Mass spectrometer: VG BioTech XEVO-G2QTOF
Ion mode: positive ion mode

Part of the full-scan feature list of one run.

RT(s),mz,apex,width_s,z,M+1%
226,625.373,5.9e2,1,-,-
226,491.218,8.3e2,2,-,-
226,1236.487,5.6e2,1,1,99
226,417.172,1.5e3,6,-,-
226,620.746,1.1e3,4,2,90
226,177.091,8.5e2,3,-,-
226,199.060,8.5e2,3,-,-
226,618.745,5.6e2,1,-,-
226,1013.925,1.4e3,1,2,97
226,1236.465,8.7e2,3,1,63
226,195.102,1.3e3,3,-,-
226,1012.912,9.9e2,1,-,-
226,691.296,6.3e2,3,-,-
226,245.139,2.0e3,4,-,-
226,818.322,5.5e2,1,-,-
226,391.124,1.9e3,2,1,17
226,590.203,1.1e3,3,-,-
226,73.028,1.0e3,2,-,-
226,1210.022,9.3e2,2,2,140
226,827.319,8.0e2,1,-,-
226,1015.430,6.3e2,3,2,63
226,818.350,5.7e2,2,-,-
226,657.349,5.7e2,1,1,35
227,396.196,1.9e3,3,-,-
227,808.347,1.2e3,4,-,-
227,117.070,1.1e3,3,-,-
227,1211.522,1.0e3,3,1,41
227,558.247,6.4e2,3,-,-
227,69.033,5.7e2,2,-,-
227,266.096,1.9e3,3,1,14
227,817.839,1.2e3,1,-,-
227,1012.923,1.1e3,3,-,-
227,139.076,6.5e2,3,-,-
227,821.316,6.1e2,1,-,-
227,611.259,5.8e2,2,-,-
227,808.837,5.6e2,1,-,-
227,157.049,1.3e3,3,-,-
227,227.127,1.2e3,4,-,-
227,1014.413,7.2e2,2,2,87
227,1407.602,7.0e2,2,2,100
227,922.443,6.3e2,1,-,-
227,620.236,1.6e3,1,-,-
227,1013.949,7.2e2,1,-,-
227,270.098,6.5e2,3,-,-
227,359.170,1.4e3,2,-,-
227,264.153,1.3e3,3,-,-
227,559.185,1.2e3,2,-,-
227,1211.020,1.0e3,3,-,-
227,491.211,9.4e2,3,-,-
227,169.049,8.7e2,3,-,-
227,1210.001,8.1e2,1,-,-
227,503.302,7.0e2,1,-,-
227,109.028,6.6e2,3,-,-
227,1237.471,5.6e2,3,-,-
227,529.240,5.5e2,2,-,-
227,155.107,8.9e2,2,-,-
227,791.385,8.5e2,1,-,-
227,1013.427,2.0e3,3,-,-
227,325.113,1.5e3,3,-,-
227,217.071,1.4e3,4,-,-
227,193.049,1.4e3,4,-,-
227,660.281,1.1e3,2,-,-
227,657.330,1.1e3,2,1,42
227,1014.936,8.6e2,2,-,-
227,1183.564,7.5e2,1,1,63
227,414.224,5.5e2,3,-,-
227,808.357,9.3e2,2,2,99
227,1407.614,7.8e2,1,-,-
227,1210.038,6.5e2,2,-,-
227,1053.454,6.1e2,1,-,-
227,181.049,5.6e2,3,-,-
228,215.128,1.2e3,4,-,-
228,1315.598,8.3e2,2,1,61
228,438.235,8.2e2,3,-,-
228,242.076,5.7e2,3,-,-
228,817.837,1.4e3,1,1,30
228,503.090,7.6e2,3,-,-
228,1212.025,7.0e2,2,-,-
228,611.260,6.7e2,2,1,35
228,197.117,7.9e2,5,-,-
228,843.281,6.8e2,3,1,45
228,1211.043,5.5e2,1,-,-
228,619.746,1.8e3,4,-,-
228,435.149,1.7e3,4,1,17
228,1236.481,6.9e2,1,-,-
228,706.272,6.2e2,1,-,-
228,503.294,1.2e3,3,-,-
228,811.355,6.1e2,1,-,-
228,603.270,5.9e2,3,-,-
228,381.228,9.2e2,3,1,26
228,543.229,6.0e2,3,-,-
228,165.055,1.0e3,4,-,-
229,201.164,1.6e3,3,-,-
229,806.405,1.3e3,4,1,33
229,501.087,1.0e3,5,-,-
229,438.233,8.6e2,1,-,-
229,219.174,1.4e3,3,-,-
229,414.166,9.3e2,2,2,40
229,827.353,6.9e2,1,-,-
229,203.179,6.6e2,2,-,-
